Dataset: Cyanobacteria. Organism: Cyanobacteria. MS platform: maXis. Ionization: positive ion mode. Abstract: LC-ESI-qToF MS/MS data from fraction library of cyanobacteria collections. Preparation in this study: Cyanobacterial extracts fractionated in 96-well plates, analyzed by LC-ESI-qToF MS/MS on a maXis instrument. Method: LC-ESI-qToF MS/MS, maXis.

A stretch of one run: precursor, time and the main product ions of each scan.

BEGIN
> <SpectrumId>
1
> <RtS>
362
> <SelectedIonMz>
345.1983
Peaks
105.0745 : 55%; 130.9255 : 42%; 147.1173 : 47%; 160.1198 : 42%
181.1083 : 47%; 183.1252 : 45%; 186.1645 : 45%; 211.0651 : 48%
215.1131 : 44%; 216.1125 : 44%; 219.0686 : 47%; 263.0983 : 97%
264.0992 : 42%; 285.1806 : 93%; 287.1732 : 51%; 303.1143 : 52%
343.2220 : 100%; 343.2724 : 44%
END

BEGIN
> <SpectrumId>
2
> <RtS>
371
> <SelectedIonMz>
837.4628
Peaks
193.0850 : 3%; 249.1432 : 4%; 289.1735 : 4%; 331.1794 : 2%
373.2341 : 14%; 374.2408 : 3%; 407.2390 : 13%; 411.1837 : 2%
429.2276 : 3%; 431.2382 : 7%; 432.2515 : 2%; 450.2580 : 2%
451.2651 : 15%; 452.2693 : 5%; 453.2268 : 100%; 454.2279 : 23%
455.2290 : 8%; 456.2386 : 2%
END

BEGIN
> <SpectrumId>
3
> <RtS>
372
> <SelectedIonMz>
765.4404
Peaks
237.1577 : 10%; 249.1497 : 25%; 251.1579 : 11%; 277.1759 : 13%
289.1813 : 21%; 311.1170 : 13%; 333.2479 : 15%; 363.1861 : 16%
375.2480 : 14%; 377.2661 : 18%; 378.2713 : 15%; 379.2088 : 16%
379.2661 : 12%; 381.2001 : 18%; 401.2543 : 17%; 407.2372 : 100%
408.2465 : 35%; 429.2239 : 11%
END

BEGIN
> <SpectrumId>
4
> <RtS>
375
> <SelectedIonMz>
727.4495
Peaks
165.0860 : 6%; 208.1438 : 8%; 249.1470 : 14%; 263.1618 : 11%
289.1784 : 19%; 290.1780 : 7%; 293.1710 : 9%; 331.1834 : 9%
345.2007 : 10%; 361.1934 : 8%; 373.2344 : 18%; 374.2372 : 16%
405.2293 : 6%; 407.2405 : 100%; 408.2438 : 32%; 409.2509 : 6%
453.2220 : 10%; 727.4584 : 51%
END

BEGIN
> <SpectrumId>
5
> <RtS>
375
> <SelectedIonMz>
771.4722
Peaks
248.1799 : 13%; 249.1478 : 24%; 289.1782 : 17%; 316.1970 : 13%
343.1830 : 15%; 373.2312 : 17%; 374.2356 : 11%; 389.2283 : 51%
390.2323 : 14%; 391.2448 : 75%; 392.2470 : 19%; 397.2267 : 12%
407.2390 : 63%; 408.2449 : 16%; 421.2470 : 11%; 453.2234 : 56%
454.2276 : 14%; 771.4835 : 100%
END

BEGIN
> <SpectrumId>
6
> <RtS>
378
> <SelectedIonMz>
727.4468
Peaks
249.1490 : 8%; 263.1582 : 7%; 277.1731 : 7%; 289.1774 : 20%
301.1394 : 6%; 343.1878 : 8%; 345.2017 : 19%; 347.2133 : 10%
361.1978 : 21%; 373.2357 : 38%; 374.2403 : 6%; 389.2277 : 7%
391.2426 : 5%; 393.2513 : 6%; 407.2395 : 100%; 408.2408 : 33%
409.2439 : 13%; 415.2391 : 5%
END

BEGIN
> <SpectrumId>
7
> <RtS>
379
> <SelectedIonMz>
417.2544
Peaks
192.1125 : 8%; 193.0838 : 15%; 194.0887 : 9%; 219.1366 : 10%
222.1609 : 7%; 231.1329 : 9%; 233.1153 : 100%; 234.1188 : 36%
235.1202 : 11%; 263.1699 : 8%; 271.1666 : 7%; 288.1700 : 37%
289.1776 : 10%; 329.1732 : 29%; 337.2338 : 55%; 338.2427 : 18%
399.2476 : 15%; 415.2444 : 8%
END

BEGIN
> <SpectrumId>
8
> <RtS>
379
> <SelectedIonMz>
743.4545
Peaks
249.1469 : 23%; 258.1127 : 17%; 275.1205 : 18%; 289.1748 : 23%
337.2393 : 16%; 359.2237 : 47%; 363.2176 : 35%; 373.2343 : 63%
375.2526 : 17%; 391.2396 : 23%; 393.2623 : 22%; 405.2235 : 24%
407.2407 : 100%; 408.2458 : 26%; 429.2224 : 79%; 430.2313 : 22%
431.2365 : 40%; 743.4540 : 20%
END

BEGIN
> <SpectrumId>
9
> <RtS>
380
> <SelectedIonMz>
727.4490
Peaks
165.0965 : 8%; 249.1515 : 8%; 289.1762 : 15%; 290.1785 : 10%
359.2141 : 12%; 363.2108 : 10%; 365.2238 : 8%; 373.2328 : 15%
375.2504 : 7%; 389.2251 : 17%; 391.2466 : 7%; 393.2666 : 8%
405.2253 : 7%; 407.2414 : 41%; 415.2438 : 17%; 417.2668 : 6%
723.3898 : 7%; 727.4591 : 100%
END

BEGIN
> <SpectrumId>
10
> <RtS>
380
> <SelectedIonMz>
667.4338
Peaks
227.0967 : 20%; 236.1803 : 20%; 239.0961 : 81%; 240.1027 : 37%
257.1080 : 49%; 258.1136 : 21%; 275.1150 : 26%; 285.1406 : 18%
289.1764 : 21%; 335.1892 : 68%; 336.1926 : 27%; 353.1992 : 100%
359.2247 : 21%; 371.2096 : 75%; 389.2237 : 25%; 390.2333 : 17%
391.2454 : 21%; 439.2350 : 22%
END

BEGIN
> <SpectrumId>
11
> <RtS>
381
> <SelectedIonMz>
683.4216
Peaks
109.0696 : 21%; 171.1057 : 20%; 282.2880 : 27%; 289.1775 : 23%
305.1744 : 33%; 305.2495 : 20%; 317.1751 : 20%; 321.1661 : 20%
345.1230 : 20%; 345.2070 : 33%; 359.2151 : 27%; 361.1930 : 33%
363.2133 : 32%; 369.2544 : 21%; 372.2461 : 20%; 407.2397 : 100%
408.2436 : 37%; 680.5366 : 23%
END

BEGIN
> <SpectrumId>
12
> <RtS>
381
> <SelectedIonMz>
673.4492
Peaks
191.0677 : 32%; 235.1322 : 34%; 239.1014 : 9%; 257.1107 : 21%
289.1792 : 11%; 315.1951 : 9%; 335.1885 : 11%; 337.2364 : 26%
338.2382 : 10%; 341.2082 : 13%; 357.1761 : 10%; 359.2175 : 100%
360.2233 : 51%; 361.2349 : 42%; 362.2408 : 13%; 363.2132 : 24%
393.2602 : 20%; 394.2683 : 13%
END

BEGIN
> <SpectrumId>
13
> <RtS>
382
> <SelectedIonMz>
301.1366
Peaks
107.0826 : 6%; 119.0959 : 6%; 132.0919 : 6%; 133.1009 : 7%
136.0902 : 6%; 145.0673 : 6%; 159.1157 : 10%; 185.1455 : 7%
195.1380 : 7%; 201.1579 : 8%; 221.1594 : 6%; 258.2789 : 6%
261.1513 : 10%; 283.2315 : 6%; 285.2195 : 9%; 291.1501 : 8%
299.2072 : 10%; 301.1404 : 100%
END

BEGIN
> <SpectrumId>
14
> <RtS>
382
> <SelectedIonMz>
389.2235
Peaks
131.0846 : 60%; 137.0553 : 57%; 143.0846 : 37%; 249.1466 : 100%
261.1735 : 40%; 264.1718 : 37%; 277.1804 : 36%; 289.1784 : 89%
302.1884 : 50%; 303.1591 : 98%; 304.2016 : 61%; 343.1889 : 82%
345.2037 : 61%; 349.1964 : 39%; 371.2202 : 34%; 373.2297 : 57%
374.2382 : 39%; 376.2647 : 43%
END

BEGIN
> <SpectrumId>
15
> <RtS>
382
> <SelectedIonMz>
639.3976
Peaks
193.1149 : 14%; 196.0910 : 13%; 237.0374 : 13%; 239.0938 : 26%
257.1086 : 37%; 265.1362 : 18%; 280.2452 : 13%; 301.1404 : 51%
303.2379 : 27%; 321.1622 : 16%; 321.2050 : 24%; 339.2475 : 16%
359.2322 : 14%; 362.2367 : 21%; 363.2128 : 100%; 364.2140 : 19%
468.8037 : 13%; 513.2706 : 19%
END

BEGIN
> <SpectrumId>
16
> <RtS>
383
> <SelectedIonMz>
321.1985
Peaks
121.0980 : 15%; 131.0861 : 19%; 133.1015 : 16%; 135.1160 : 15%
175.1464 : 25%; 193.1574 : 17%; 221.1147 : 21%; 237.1887 : 18%
247.2023 : 20%; 249.1814 : 26%; 263.2028 : 20%; 275.2307 : 16%
277.2132 : 35%; 291.1907 : 16%; 303.2317 : 100%; 304.2315 : 51%
319.2602 : 20%; 321.2009 : 25%
END

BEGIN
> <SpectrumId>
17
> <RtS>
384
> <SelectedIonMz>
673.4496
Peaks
149.1344 : 10%; 234.1556 : 21%; 235.1322 : 40%; 239.0888 : 10%
257.1130 : 38%; 275.1647 : 11%; 286.1969 : 10%; 315.1933 : 21%
337.2359 : 60%; 338.2419 : 18%; 341.2078 : 11%; 343.2233 : 39%
344.2304 : 13%; 359.2185 : 79%; 361.2368 : 100%; 362.2418 : 38%
363.2131 : 38%; 378.2048 : 11%
END

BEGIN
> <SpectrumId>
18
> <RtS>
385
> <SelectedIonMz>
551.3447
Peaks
113.0523 : 52%; 133.1028 : 41%; 141.0685 : 41%; 157.0204 : 57%
178.0978 : 48%; 181.1678 : 45%; 195.0670 : 45%; 215.0913 : 40%
247.0877 : 42%; 255.0687 : 41%; 257.1005 : 42%; 278.1109 : 49%
331.1812 : 42%; 345.2073 : 43%; 435.2074 : 43%; 465.2421 : 100%
466.2698 : 46%; 513.2534 : 43%
END

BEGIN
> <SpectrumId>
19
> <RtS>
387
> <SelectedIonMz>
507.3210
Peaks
140.1457 : 70%; 145.0266 : 53%; 155.0688 : 100%; 161.0963 : 50%
188.0654 : 50%; 190.0958 : 59%; 211.0813 : 58%; 217.1587 : 58%
238.1480 : 67%; 243.1818 : 61%; 280.1721 : 54%; 288.1629 : 59%
323.2218 : 58%; 336.2231 : 61%; 349.2278 : 51%; 369.1846 : 68%
435.1406 : 58%; 504.3781 : 51%
END

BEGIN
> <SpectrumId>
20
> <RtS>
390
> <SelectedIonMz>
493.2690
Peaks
111.1221 : 11%; 121.1045 : 15%; 147.0803 : 11%; 155.1042 : 15%
160.0847 : 12%; 169.1069 : 13%; 191.1059 : 24%; 241.1576 : 11%
249.1481 : 28%; 282.1305 : 12%; 291.1229 : 70%; 292.1422 : 11%
320.1944 : 12%; 353.1938 : 11%; 433.2531 : 12%; 447.2294 : 43%
476.2689 : 11%; 493.2762 : 100%
END

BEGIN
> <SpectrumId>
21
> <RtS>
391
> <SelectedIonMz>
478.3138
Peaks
187.0731 : 24%; 189.0463 : 22%; 227.0701 : 22%; 229.0770 : 24%
294.1835 : 23%; 314.1737 : 33%; 319.1770 : 23%; 327.3780 : 23%
345.1931 : 30%; 405.2176 : 30%; 414.2194 : 29%; 431.2366 : 51%
434.2604 : 100%; 435.2639 : 71%; 436.2649 : 31%; 448.2689 : 34%
449.2809 : 43%; 450.2804 : 23%
END

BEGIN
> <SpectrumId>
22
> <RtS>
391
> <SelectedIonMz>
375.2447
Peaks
157.1010 : 12%; 167.0865 : 11%; 193.0983 : 14%; 195.0321 : 14%
201.1300 : 16%; 217.1274 : 11%; 221.0854 : 17%; 229.0731 : 14%
271.1748 : 11%; 276.6985 : 11%; 287.2008 : 11%; 289.2188 : 13%
313.1797 : 22%; 317.2080 : 24%; 343.2546 : 16%; 359.2573 : 17%
373.2346 : 34%; 375.2500 : 100%
END

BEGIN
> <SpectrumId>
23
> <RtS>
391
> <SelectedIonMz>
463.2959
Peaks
95.1048 : 59%; 121.0651 : 44%; 149.0920 : 40%; 156.0765 : 38%
181.0899 : 43%; 186.0809 : 100%; 203.1141 : 46%; 223.1319 : 40%
227.0611 : 38%; 249.1433 : 52%; 260.1983 : 43%; 271.0994 : 49%
303.1932 : 45%; 337.1588 : 40%; 372.1016 : 45%; 431.2519 : 47%
461.0136 : 41%; 461.2768 : 41%
END

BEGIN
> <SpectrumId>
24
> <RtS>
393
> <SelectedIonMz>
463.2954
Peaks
127.0406 : 39%; 167.0688 : 46%; 186.0872 : 44%; 199.0926 : 81%
211.0870 : 46%; 218.0696 : 49%; 219.0955 : 43%; 248.0204 : 41%
249.1437 : 100%; 259.0952 : 51%; 261.0722 : 41%; 268.0705 : 45%
335.1895 : 82%; 337.2118 : 52%; 347.1741 : 40%; 377.1909 : 59%
389.2313 : 44%; 460.2340 : 42%
END

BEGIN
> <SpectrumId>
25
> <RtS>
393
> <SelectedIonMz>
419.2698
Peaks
117.0717 : 22%; 123.8687 : 21%; 124.0482 : 21%; 134.1032 : 33%
145.0984 : 21%; 170.1283 : 22%; 193.0838 : 34%; 194.0915 : 24%
201.0941 : 22%; 215.1456 : 29%; 248.1363 : 44%; 272.1735 : 26%
331.2205 : 23%; 338.2364 : 33%; 357.2138 : 22%; 375.2107 : 60%
400.2548 : 22%; 417.2649 : 100%
END

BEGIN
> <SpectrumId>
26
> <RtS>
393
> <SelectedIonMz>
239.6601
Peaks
107.0834 : 38%; 119.8485 : 50%; 123.0594 : 48%; 130.0709 : 46%
131.8864 : 40%; 144.9978 : 45%; 156.0810 : 38%; 162.9713 : 41%
175.0880 : 45%; 179.1418 : 62%; 195.1057 : 41%; 197.0284 : 66%
198.1054 : 41%; 199.0308 : 51%; 204.1193 : 63%; 225.1466 : 100%
229.0808 : 59%; 237.1452 : 49%
END

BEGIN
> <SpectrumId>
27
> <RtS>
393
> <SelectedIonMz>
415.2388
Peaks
194.0868 : 13%; 207.0992 : 36%; 208.1039 : 10%; 211.0639 : 12%
231.1306 : 13%; 233.1146 : 10%; 248.1368 : 21%; 249.1437 : 11%
265.1362 : 10%; 289.1368 : 11%; 327.1623 : 10%; 329.1737 : 17%
337.2345 : 100%; 338.2399 : 16%; 339.1991 : 12%; 345.1995 : 12%
367.1867 : 15%; 413.2293 : 21%
END

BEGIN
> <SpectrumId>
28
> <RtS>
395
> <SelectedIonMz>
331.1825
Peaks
133.0980 : 54%; 171.1187 : 42%; 175.0654 : 41%; 193.0624 : 38%
211.0613 : 46%; 219.1015 : 41%; 221.1980 : 41%; 263.2352 : 56%
273.1152 : 67%; 273.1858 : 100%; 287.2009 : 75%; 289.1963 : 43%
291.1948 : 85%; 292.1912 : 40%; 295.2086 : 41%; 313.2320 : 41%
315.1934 : 63%; 329.2472 : 73%
END

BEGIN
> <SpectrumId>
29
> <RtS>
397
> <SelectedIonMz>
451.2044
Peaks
93.0759 : 6%; 124.0570 : 6%; 132.0142 : 6%; 147.1180 : 6%
151.0433 : 5%; 271.1814 : 6%; 289.1789 : 6%; 319.1841 : 6%
321.2104 : 9%; 335.2206 : 5%; 353.2306 : 54%; 354.2348 : 10%
361.1430 : 7%; 372.2283 : 6%; 392.1462 : 6%; 395.2895 : 6%
409.1707 : 9%; 451.2108 : 100%
END

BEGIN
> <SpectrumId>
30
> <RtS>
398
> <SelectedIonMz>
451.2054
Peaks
155.0043 : 32%; 161.1382 : 38%; 179.0656 : 57%; 219.0837 : 30%
245.1156 : 33%; 249.1249 : 33%; 257.1129 : 38%; 273.1513 : 38%
286.1259 : 36%; 296.8691 : 32%; 321.1978 : 30%; 335.2157 : 65%
353.2296 : 100%; 354.2326 : 56%; 391.2679 : 32%; 394.1192 : 32%
398.3062 : 31%; 409.1685 : 42%
END
